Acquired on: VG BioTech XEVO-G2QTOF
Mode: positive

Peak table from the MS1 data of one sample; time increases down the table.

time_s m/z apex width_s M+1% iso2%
259 465.097 1.6e2 6 - -
259 371.150 1.4e2 14 - -
259 473.207 1.3e2 8 - -
260 186.956 2.4e2 11 - -
260 355.101 2.2e2 18 - -
260 221.154 2.0e2 11 - -
260 253.142 1.6e2 11 - -
260 417.161 1.3e2 6 - -
260 322.155 1.2e2 5 - -
261 565.154 3.4e2 3 - -
261 636.235 2.7e2 5 - -
261 501.197 1.9e2 8 - -
261 678.268 1.6e2 6 - -
262 511.196 4.6e2 6 29 -
262 163.148 3.3e2 5 - -
262 563.190 2.6e2 8 - -
262 233.149 1.6e2 8 - -
262 251.166 1.6e2 9 - -
262 688.276 4.1e2 3 - -
262 205.121 2.2e2 8 - -
262 353.193 2.0e2 7 - -
262 141.956 1.7e2 8 - -
262 303.056 1.6e2 9 - -
262 225.597 1.5e2 4 - -
263 141.090 3.0e2 12 - -
264 128.948 2.5e2 4 - -
264 643.174 2.2e2 4 - -
265 469.139 4.7e2 4 - -
265 448.215 4.5e2 7 - -
265 787.209 4.4e2 4 - -
265 233.114 2.5e2 15 - -
265 269.133 2.1e2 8 - -
265 375.244 1.7e2 9 - -
265 171.990 1.6e2 12 - -
265 595.171 3.7e2 4 - -
265 213.185 3.2e2 4 - -
265 620.260 2.2e2 6 - -
265 251.160 1.5e2 8 - -
265 155.105 1.5e2 9 - -
265 148.060 1.4e2 9 - -
267 147.116 2.0e2 15 - -
267 154.989 1.9e2 4 - -
267 399.258 1.7e2 6 - -
267 397.154 1.6e2 6 - -
267 511.187 1.4e2 6 - -
268 499.194 4.5e2 6 - -
268 583.236 2.3e2 6 - -
268 491.226 2.0e2 6 - -
268 211.130 1.5e2 8 - -
269 110.021 3.8e2 9 - -
269 610.160 2.9e2 5 - -
269 253.145 1.3e2 7 - -
269 584.221 1.9e2 10 - -
270 511.202 2.9e2 8 - -
270 660.262 2.2e2 10 - -
270 836.311 1.8e2 8 - -
271 121.098 1.5e2 13 - -
272 163.147 3.5e2 7 - -
272 778.265 3.2e2 6 - -
272 135.118 2.9e2 8 - -
272 121.101 2.2e2 5 - -
272 107.086 1.7e2 7 - -
272 795.332 1.5e2 7 - -
272 195.137 1.5e2 23 - -
274 175.149 2.5e2 9 - -
274 193.160 2.2e2 12 - -
276 253.147 2.9e2 6 - -
276 139.111 1.4e2 20 - -
276 233.151 1.2e2 3 - -
277 211.133 2.2e2 5 - -
277 267.155 1.2e2 6 - -
277 133.105 2.9e2 4 - -
277 651.242 1.6e2 2 - -
277 181.118 1.3e2 5 - -
277 745.229 2.3e2 2 - -
277 207.139 1.4e2 6 - -
277 611.139 1.3e2 1 - -
278 464.121 4.6e2 2 - -
278 193.123 1.3e2 3 - -
278 855.308 1.3e2 6 - -
278 565.219 3.8e2 4 - -
278 153.129 2.5e2 4 - -
278 449.231 2.0e2 2 - -
278 205.122 2.0e2 4 - -
278 467.245 1.9e2 2 - -
278 545.191 1.6e2 3 - -
278 184.986 1.3e2 8 - -
278 221.155 1.3e2 2 - -
278 236.140 3.7e2 2 - -
278 215.105 2.3e2 2 - -
278 145.047 2.1e2 2 - -
278 651.230 2.1e2 5 - -
278 629.155 2.0e2 10 - -
278 588.274 1.8e2 2 - -
278 188.958 1.7e2 17 - -
278 235.133 1.5e2 3 - -
278 145.121 1.4e2 3 - -
278 777.252 4.8e2 4 33 -
278 563.199 3.0e2 8 - -
278 625.166 2.5e2 3 - -
